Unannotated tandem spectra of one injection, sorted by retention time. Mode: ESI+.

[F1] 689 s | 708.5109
large (above 25% of base peak) | 184.073 495.264 551.331 552.330 607.390 608.392 663.455 664.454
medium (5-25%) | 86.104 123.119 127.000 164.012 176.084 219.072 410.501 439.200 483.154 490.069 496.268 552.120 553.337 607.467 609.398 612.552 663.633 665.454 706.483 708.514

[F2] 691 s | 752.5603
large (above 25% of base peak) | 184.074 551.330 607.385 752.565
medium (5-25%) | 91.056 135.096 135.119 144.114 173.130 177.116 182.019 185.081 207.182 257.199 283.275 312.384 388.289 440.195 495.260 611.535 630.647 631.486 655.492 663.456 664.444 749.548 750.520 750.567

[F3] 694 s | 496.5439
large (above 25% of base peak) | 147.117 255.231 494.563 496.543
medium (5-25%) | 84.085 102.068 105.064 119.087 126.056 132.097 137.076 139.155 161.135 167.104 179.176 183.103 243.214 254.285 258.296 271.276 283.312 299.320 359.666 396.415 462.443 478.529 478.566 494.466

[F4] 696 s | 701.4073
large (above 25% of base peak) | 184.074 337.273 701.406
medium (5-25%) | 121.069 123.092 123.114 124.085 125.001 142.111 149.064 183.211 198.182 221.219 266.280 279.273 311.204 340.278 350.165 373.227 449.303 485.481 506.491 551.449 560.551 562.539 587.539 685.437 698.564

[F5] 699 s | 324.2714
large (above 25% of base peak) | 112.020 324.271
medium (5-25%) | 82.063 91.052 98.888 99.012 100.014 108.087 119.090 126.061 128.055 133.098 146.027 156.074 161.072 186.780 210.139 211.094 220.047 224.147 227.130 237.109 267.215 271.234 273.892 283.151 308.227 322.174

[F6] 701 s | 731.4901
large (above 25% of base peak) | 686.439 687.443 688.445
medium (5-25%) | 184.074 685.436
small (below 5%) | 185.075 339.291 663.452 686.525 689.455

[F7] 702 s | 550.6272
large (above 25% of base peak) | 550.628
medium (5-25%) | 93.071 137.102 137.997 191.169 227.118 243.211 255.283 264.268 265.205 268.315 270.321 282.272 283.318 285.121 308.182 326.333 339.194 397.389 427.270 465.406 492.558 511.343 519.367 520.586 534.552 548.496 548.559

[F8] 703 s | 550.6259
large (above 25% of base peak) | 254.286 550.626
medium (5-25%) | 98.067 110.094 113.063 121.100 127.150 177.162 255.210 256.265 263.320 264.271 274.286 283.210 288.190 296.333 298.351 307.271 350.310 351.323 355.209 492.544 494.550 510.558 518.492 519.560 533.394 548.326

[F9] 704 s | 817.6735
large (above 25% of base peak) | 184.073
medium (5-25%) | 86.094 104.110 109.072 124.999 150.091 151.120 152.083 152.118 153.102 154.100 155.118 156.141 158.094 184.198 185.075 228.177 339.283 478.355 509.281 607.384 675.615 685.432 758.558 817.677
small (below 5%) | 134.067 157.134 815.480

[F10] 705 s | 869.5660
large (above 25% of base peak) | 207.123
medium (5-25%) | 127.150 150.067 162.098 165.114 184.076 202.102 204.108 204.130 205.103 205.125 206.092 206.144 206.201 208.114 209.051 209.104 210.003 210.141 213.116 274.260 608.407 627.534 660.620 690.632 763.499 780.549 866.690

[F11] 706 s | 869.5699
large (above 25% of base peak) | 207.123
medium (5-25%) | 124.083 148.088 149.076 165.114 179.147 184.072 202.117 202.171 204.127 204.151 205.102 205.122 206.149 207.036 207.998 208.116 209.102 210.091 211.146 227.196 309.006 353.253 423.269 520.223 689.647 812.545 867.666

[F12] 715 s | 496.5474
large (above 25% of base peak) | 255.232 494.566 496.549
medium (5-25%) | 105.085 145.082 161.138 175.148 177.168 195.125 227.203 240.051 254.285 255.284 258.285 260.247 268.297 270.282 270.322 271.280 272.301 282.318 288.289 303.283 352.209 429.419 442.808 478.536 479.528

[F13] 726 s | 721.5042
large (above 25% of base peak) | 184.073 577.521
medium (5-25%) | 95.083 99.091 101.072 110.102 113.126 166.180 227.229 229.144 239.240 273.145 289.243 314.276 343.269 463.263 495.270 551.335 578.515 578.584 579.518 580.515 605.545 607.390 664.441 685.431 687.704 718.606

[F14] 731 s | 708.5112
large (above 25% of base peak) | 101.070 184.072 551.322 607.392 608.396 663.450 664.464
medium (5-25%) | 69.907 89.062 97.097 132.104 133.091 142.168 186.080 206.116 223.205 260.102 292.236 334.256 355.063 360.346 495.263 496.281 549.831 565.581 607.555 609.025 705.667

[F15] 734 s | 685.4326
large (above 25% of base peak) | 685.436
medium (5-25%) | 105.070 109.102 119.089 124.087 137.050 138.067 155.183 184.074 189.162 207.210 246.224 256.221 264.272 295.327 330.208 392.187 408.413 409.325 434.378 447.421 545.536 561.752 583.489 639.270 681.592 682.595 683.630

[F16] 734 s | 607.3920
large (above 25% of base peak) | 383.139 439.203 440.204 495.266 496.269 551.323
medium (5-25%) | 104.108 121.102 227.193 247.101 270.281 308.185 323.262 341.071 384.138 431.429 457.438 497.269 517.492 536.272 552.331 552.462 572.555 591.492 604.434 604.591 605.467 605.546

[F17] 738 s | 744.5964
large (above 25% of base peak) | 184.073 264.268
medium (5-25%) | 135.116 184.111 252.269 265.270 534.519 546.522 547.528 564.541 599.508 600.509 601.517 602.514 603.540 604.538 726.584
small (below 5%) | 164.009

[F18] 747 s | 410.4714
large (above 25% of base peak) | 410.472
medium (5-25%) | 88.074 99.122 100.111 105.070 116.055 123.119 124.084 130.120 142.064 149.025 150.029 158.167 161.128 162.096 186.185 187.150 187.191 215.253 240.272 242.299 290.988 296.292 321.251 333.406 363.280 408.273 408.335

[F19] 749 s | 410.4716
large (above 25% of base peak) | 410.472
medium (5-25%) | 83.056 87.101 96.091 115.080 116.050 125.005 132.122 137.130 140.066 150.129 158.094 158.189 159.161 172.168 185.075 212.187 228.233 255.232 292.271 307.122 363.329 369.275 372.310 391.271 407.349 408.278 408.357

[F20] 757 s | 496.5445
large (above 25% of base peak) | 268.300 452.483 494.561 496.545
medium (5-25%) | 109.110 114.127 121.109 123.118 138.137 150.099 161.095 184.076 207.067 231.120 240.264 254.281 255.235 265.010 268.334 282.318 286.316 319.332 320.335 431.223 436.257 453.485 478.538 494.678

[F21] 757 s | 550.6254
large (above 25% of base peak) | 264.268 550.626
medium (5-25%) | 73.039 88.077 95.088 101.074 102.092 139.085 149.098 226.259 252.269 262.315 267.189 270.283 280.271 282.314 284.300 296.325 320.256 389.248 401.324 458.246 464.531 492.549 493.565 506.575 534.560 547.470

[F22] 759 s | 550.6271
large (above 25% of base peak) | 550.629
medium (5-25%) | 97.103 101.070 102.931 119.087 155.146 195.177 200.126 254.283 255.226 263.795 264.268 265.271 270.323 278.301 282.276 311.306 338.192 377.313 458.485 464.523 487.411 492.552 493.587 503.440 516.349 547.344 548.463

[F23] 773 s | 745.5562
large (above 25% of base peak) | 184.073 600.505 601.514 603.533 604.539
medium (5-25%) | 83.085 95.082 109.100 119.083 121.096 135.126 149.129 174.910 179.155 193.130 265.252 313.281 316.285 385.274 388.268 444.278 578.515 602.515 604.636 605.542 650.325 684.789 743.627

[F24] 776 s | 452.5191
large (above 25% of base peak) | 452.519
medium (5-25%) | 93.072 95.046 98.101 101.072 112.123 121.098 124.086 125.094 139.111 172.132 191.108 206.987 222.152 228.231 228.266 234.031 273.294 280.235 291.212 333.783 350.292 351.227 355.191 396.387 407.257 437.338 450.407

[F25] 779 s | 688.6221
large (above 25% of base peak) | 184.073 551.501 688.619
medium (5-25%) | 86.095 117.087 135.126 166.117 170.063 189.904 216.097 248.244 270.287 299.263 309.185 317.040 322.271 339.286 350.254 371.215 477.362 511.354 550.490 643.451 685.434 685.532 686.010 686.440 686.601

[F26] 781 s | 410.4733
large (above 25% of base peak) | 410.474
medium (5-25%) | 86.099 107.083 109.100 113.062 115.072 118.081 133.061 134.061 140.145 149.026 158.160 161.058 163.095 175.150 184.071 226.132 228.079 242.286 243.291 264.265 269.153 271.172 287.274 347.305 365.352 373.340 377.249

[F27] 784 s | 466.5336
large (above 25% of base peak) | 466.534
medium (5-25%) | 109.114 208.080 214.246 225.196 242.281 277.138 293.158 298.310
small (below 5%) | 63.948 84.947 86.067 91.053 139.113 156.849 165.162 216.084 237.145 243.285 315.225 369.287 377.301 377.344 394.355 420.256 422.982 462.558 464.417

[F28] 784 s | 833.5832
large (above 25% of base peak) | 184.073
medium (5-25%) | 146.980 185.076 627.534 649.518 650.523 770.467 773.507 774.517 831.685 833.577
small (below 5%) | 721.605 771.468 775.523

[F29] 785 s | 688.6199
large (above 25% of base peak) | 184.072 686.502 688.626
medium (5-25%) | 103.036 109.097 133.084 167.930 184.108 198.098 233.149 235.016 239.231 307.268 312.296 335.302 339.294 368.351 402.242 406.331 452.274 522.628 523.610 551.527 658.894 685.425 685.533 686.655 686.809

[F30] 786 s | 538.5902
large (above 25% of base peak) | 264.268 282.316 536.574 536.605 538.590
medium (5-25%) | 97.068 97.102 105.033 151.146 212.207 252.268 253.268 254.249 270.239 270.274 270.316 282.276 286.296 297.291 303.284 311.301 336.360 367.371 383.134 430.138 492.553 505.480 520.588

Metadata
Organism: Homo sapiens sputum microbiota with fermented food microbes
MS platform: maXis
Study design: Co-cultures of cystic fibrosis sputum samples with fermented food samples were grown in the WinCF system. Designs include fermented foods alone, sputum alone, sputum with food, and fermented foods at varying pH.
Sample: material: cystic fibrosis sputum; treatment: co-culture with fermented food FF12
Title: CF Sputum vs. Food
